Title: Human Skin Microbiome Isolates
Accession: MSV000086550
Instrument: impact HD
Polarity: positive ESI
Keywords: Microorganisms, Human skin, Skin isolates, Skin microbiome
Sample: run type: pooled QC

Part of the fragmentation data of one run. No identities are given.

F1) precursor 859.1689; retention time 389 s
strong (>30%): 859.1689
weak (<5%): 356.0558 355.0626 357.0522 402.9749 476.9963 359.0275 420.9851

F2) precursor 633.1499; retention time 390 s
strong (>30%): 633.1492
medium (5-30%): 357.0578 355.0589 223.0436 301.0464 356.0609 284.9947 286.9919 358.0581 299.0475

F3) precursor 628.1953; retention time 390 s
strong (>30%): 355.0592 223.0442 299.0486 356.0606 284.9949
medium (5-30%): 225.0244 359.0189 357.0582 300.0494 371.0913

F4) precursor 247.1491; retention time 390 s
strong (>30%): 124.0569
medium (5-30%): 148.0587 165.0878 120.0500 98.0242 154.0483
weak (<5%): 125.0597 149.0623 107.0298 172.0846

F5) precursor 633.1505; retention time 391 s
strong (>30%): 633.1498
medium (5-30%): 357.0577 355.0595 356.0606 223.0442 299.0485 301.0461 284.9956 286.9939 225.0375

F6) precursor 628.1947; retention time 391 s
strong (>30%): 355.0594 299.0483 223.0440 284.9951 356.0604 225.0244
medium (5-30%): 359.0184 357.0578 300.0490 371.0911

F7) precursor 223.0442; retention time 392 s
strong (>30%): 208.9909 207.0111 190.9787
medium (5-30%): 209.9905 169.0108 210.9886 191.9787 208.0110 150.9969 192.9775

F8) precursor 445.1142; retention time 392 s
strong (>30%): 359.0182 167.0303 149.0177 225.0243 360.0193 341.0058
medium (5-30%): 342.9893 73.0081 147.0384 361.0171

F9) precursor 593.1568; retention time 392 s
strong (>30%): 355.0594 284.9953 299.0479 239.0766 356.0604
medium (5-30%): 266.9829 285.9952 167.0304 149.0177 357.0572

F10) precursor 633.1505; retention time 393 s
strong (>30%): 633.1497
medium (5-30%): 357.0577 355.0595 223.0443 356.0603 301.0464 299.0480 286.9932 284.9949 358.0580

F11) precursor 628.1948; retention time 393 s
strong (>30%): 355.0598 299.0482 223.0444 284.9953 356.0605 225.0243
medium (5-30%): 359.0187 357.0579 371.0912 300.0490

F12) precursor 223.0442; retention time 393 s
strong (>30%): 208.9911 207.0115 190.9788
medium (5-30%): 209.9918 169.0101 210.9891 191.9793 208.0123 150.9974 196.9535

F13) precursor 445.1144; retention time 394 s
strong (>30%): 359.0181 167.0306 149.0176 225.0235 360.0190 341.0061 342.9876
medium (5-30%): 73.0079 147.0384 361.0157

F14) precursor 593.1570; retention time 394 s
strong (>30%): 355.0595 284.9949 299.0479 239.0767 356.0601
medium (5-30%): 266.9833 285.9956 167.0306 149.0174 73.0079

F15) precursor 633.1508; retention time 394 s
strong (>30%): 633.1502
medium (5-30%): 357.0580 223.0444 355.0597 299.0486 356.0605 301.0468 286.9937 284.9955 225.0271

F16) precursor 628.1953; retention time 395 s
strong (>30%): 355.0596 299.0484 223.0444 284.9953 356.0605 225.0243
medium (5-30%): 359.0189 357.0575 281.0362 371.0919

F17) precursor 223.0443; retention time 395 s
strong (>30%): 208.9912 207.0115 190.9785
medium (5-30%): 209.9919 169.0098 210.9878 150.9975 196.9539 191.9793 208.0117

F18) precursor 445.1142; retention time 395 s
strong (>30%): 359.0182 149.0177 225.0240 167.0309 341.0071 360.0194 73.0082
medium (5-30%): 342.9872 361.0172 147.0381

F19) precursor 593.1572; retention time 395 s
strong (>30%): 355.0592 284.9947 299.0474 239.0771 356.0607
medium (5-30%): 266.9836 167.0304 149.0179 285.9960 73.0084

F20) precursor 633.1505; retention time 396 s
strong (>30%): 633.1498
medium (5-30%): 357.0579 355.0596 223.0442 356.0604 301.0465 299.0488 284.9959 286.9940 225.0289

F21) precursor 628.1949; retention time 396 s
strong (>30%): 355.0600 299.0484 223.0443 284.9955 356.0602 225.0244
medium (5-30%): 359.0190 357.0582 300.0493 371.0915

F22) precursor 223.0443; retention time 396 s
strong (>30%): 208.9913 190.9785 207.0118
medium (5-30%): 209.9917 210.9882 169.0101 192.9756 196.9539 150.9972
weak (<5%): 191.9798

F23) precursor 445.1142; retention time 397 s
strong (>30%): 359.0183 167.0303 225.0232 149.0174 341.0058 147.0380 342.9873 73.0078 360.0198
medium (5-30%): 361.0174

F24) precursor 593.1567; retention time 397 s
strong (>30%): 284.9946 355.0592 299.0486 239.0777 356.0613 167.0310 285.9962 266.9823
medium (5-30%): 418.9887 149.0177

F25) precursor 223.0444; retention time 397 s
strong (>30%): 208.9906 207.0121 190.9779
medium (5-30%): 209.9911 210.9920 169.0092 150.9979 192.9750 191.9780 196.9540

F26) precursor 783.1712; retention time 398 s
strong (>30%): 783.1702
medium (5-30%): 184.0505 355.0597 357.0584 223.0444 299.0483 356.0613
weak (<5%): 359.0179 301.0477 300.0506

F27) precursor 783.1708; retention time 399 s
strong (>30%): 783.1710
medium (5-30%): 357.0578 356.0607 355.0617 299.0484 223.0453 184.0504
weak (<5%): 301.0453 359.0187 358.0577

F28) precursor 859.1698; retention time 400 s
strong (>30%): 859.1683
weak (<5%): 359.0198 355.0609 167.0324 356.0594 357.0580 360.0240 416.0316 223.0419 299.0493

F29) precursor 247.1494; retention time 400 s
strong (>30%): 124.0572
medium (5-30%): 148.0596 120.0489 165.0881 154.0476 83.0254
weak (<5%): 98.0252 189.0904

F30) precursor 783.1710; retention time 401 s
strong (>30%): 783.1705
medium (5-30%): 355.0591 357.0576 184.0505 356.0598 299.0493 223.0436
weak (<5%): 359.0187 431.0808 300.0512
